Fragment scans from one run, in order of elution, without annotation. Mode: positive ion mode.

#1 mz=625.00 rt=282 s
m/z 149.024 | abundance 76
m/z 201.047 | abundance 22
m/z 208.113 | abundance 27
m/z 227.106 | abundance 17
m/z 279.094 | abundance 22
m/z 292.170 | abundance 17
m/z 301.181 | abundance 28
m/z 305.100 | abundance 25
m/z 310.180 | abundance 20
m/z 348.217 | abundance 28
m/z 465.267 | abundance 100
m/z 466.271 | abundance 18
m/z 479.246 | abundance 60
m/z 493.227 | abundance 19

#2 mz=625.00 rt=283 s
m/z 114.091 | abundance 20
m/z 149.023 | abundance 100
m/z 201.047 | abundance 26
m/z 208.112 | abundance 26
m/z 227.107 | abundance 20
m/z 279.094 | abundance 23
m/z 301.180 | abundance 43
m/z 305.100 | abundance 32
m/z 310.179 | abundance 23
m/z 312.195 | abundance 19
m/z 348.217 | abundance 26
m/z 465.267 | abundance 92
m/z 466.272 | abundance 19
m/z 479.246 | abundance 57

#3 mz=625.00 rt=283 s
m/z 114.092 | abundance 20
m/z 149.024 | abundance 100
m/z 200.072 | abundance 29
m/z 201.047 | abundance 24
m/z 207.067 | abundance 17
m/z 208.112 | abundance 19
m/z 227.107 | abundance 21
m/z 279.094 | abundance 25
m/z 301.180 | abundance 57
m/z 305.100 | abundance 33
m/z 312.197 | abundance 18
m/z 329.175 | abundance 18
m/z 465.266 | abundance 65
m/z 479.246 | abundance 45

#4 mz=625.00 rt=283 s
m/z 114.092 | abundance 21
m/z 149.024 | abundance 100
m/z 177.104 | abundance 18
m/z 200.071 | abundance 42
m/z 201.047 | abundance 24
m/z 227.107 | abundance 21
m/z 279.093 | abundance 22
m/z 301.180 | abundance 76
m/z 305.100 | abundance 33
m/z 311.197 | abundance 20
m/z 329.175 | abundance 22
m/z 365.194 | abundance 21
m/z 465.266 | abundance 39
m/z 479.246 | abundance 33

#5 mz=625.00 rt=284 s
m/z 114.092 | abundance 25
m/z 149.024 | abundance 100
m/z 200.071 | abundance 52
m/z 201.047 | abundance 29
m/z 227.106 | abundance 22
m/z 279.094 | abundance 27
m/z 301.180 | abundance 77
m/z 305.100 | abundance 29
m/z 311.198 | abundance 33
m/z 312.198 | abundance 19
m/z 329.175 | abundance 21
m/z 365.193 | abundance 22
m/z 465.266 | abundance 20
m/z 479.248 | abundance 22

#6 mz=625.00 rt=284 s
m/z 114.092 | abundance 25
m/z 149.023 | abundance 100
m/z 184.113 | abundance 27
m/z 200.071 | abundance 69
m/z 200.144 | abundance 22
m/z 201.047 | abundance 32
m/z 227.107 | abundance 29
m/z 279.093 | abundance 31
m/z 293.143 | abundance 23
m/z 301.180 | abundance 65
m/z 305.100 | abundance 32
m/z 311.199 | abundance 57
m/z 312.199 | abundance 25
m/z 365.193 | abundance 24

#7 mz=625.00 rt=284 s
m/z 114.092 | abundance 33
m/z 149.023 | abundance 96
m/z 184.112 | abundance 46
m/z 200.071 | abundance 100
m/z 200.144 | abundance 39
m/z 201.048 | abundance 39
m/z 227.107 | abundance 36
m/z 279.094 | abundance 34
m/z 293.142 | abundance 28
m/z 301.180 | abundance 47
m/z 305.100 | abundance 32
m/z 311.200 | abundance 92
m/z 312.200 | abundance 34
m/z 365.194 | abundance 40

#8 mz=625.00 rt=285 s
m/z 114.091 | abundance 25
m/z 149.024 | abundance 56
m/z 156.082 | abundance 22
m/z 184.112 | abundance 36
m/z 200.071 | abundance 100
m/z 200.144 | abundance 31
m/z 201.049 | abundance 31
m/z 227.107 | abundance 27
m/z 279.094 | abundance 29
m/z 311.201 | abundance 74
m/z 312.199 | abundance 23
m/z 365.193 | abundance 34
m/z 369.168 | abundance 26
m/z 430.259 | abundance 29

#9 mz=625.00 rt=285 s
m/z 114.092 | abundance 19
m/z 149.023 | abundance 29
m/z 156.082 | abundance 19
m/z 184.112 | abundance 25
m/z 200.071 | abundance 100
m/z 200.144 | abundance 19
m/z 201.048 | abundance 20
m/z 227.106 | abundance 21
m/z 279.094 | abundance 20
m/z 294.185 | abundance 45
m/z 311.204 | abundance 53
m/z 365.193 | abundance 31
m/z 369.167 | abundance 31
m/z 430.257 | abundance 23

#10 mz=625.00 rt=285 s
m/z 114.092 | abundance 7
m/z 149.023 | abundance 7
m/z 156.082 | abundance 7
m/z 194.097 | abundance 12
m/z 200.071 | abundance 45
m/z 201.048 | abundance 8
m/z 227.107 | abundance 10
m/z 279.094 | abundance 8
m/z 294.185 | abundance 100
m/z 295.189 | abundance 25
m/z 296.199 | abundance 13
m/z 311.206 | abundance 18
m/z 365.194 | abundance 12
m/z 369.167 | abundance 18

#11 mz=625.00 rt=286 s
m/z 194.097 | abundance 11
m/z 195.102 | abundance 3
m/z 200.071 | abundance 11
m/z 208.113 | abundance 4
m/z 294.186 | abundance 100
m/z 294.359 | abundance 4
m/z 295.189 | abundance 24
m/z 296.198 | abundance 9
m/z 311.210 | abundance 5
m/z 365.193 | abundance 3
m/z 369.168 | abundance 6

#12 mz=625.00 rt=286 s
m/z 194.096 | abundance 22
m/z 195.102 | abundance 6
m/z 200.071 | abundance 8
m/z 208.112 | abundance 6
m/z 279.161 | abundance 4
m/z 294.186 | abundance 100
m/z 295.190 | abundance 20
m/z 296.198 | abundance 7
m/z 311.211 | abundance 6
m/z 369.167 | abundance 5

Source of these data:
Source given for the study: cover crops
Method: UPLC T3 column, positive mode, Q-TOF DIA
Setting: hydroponic
Material: root exudate
Dataset: CoverCrop RootExudates LCMS/MS DIA
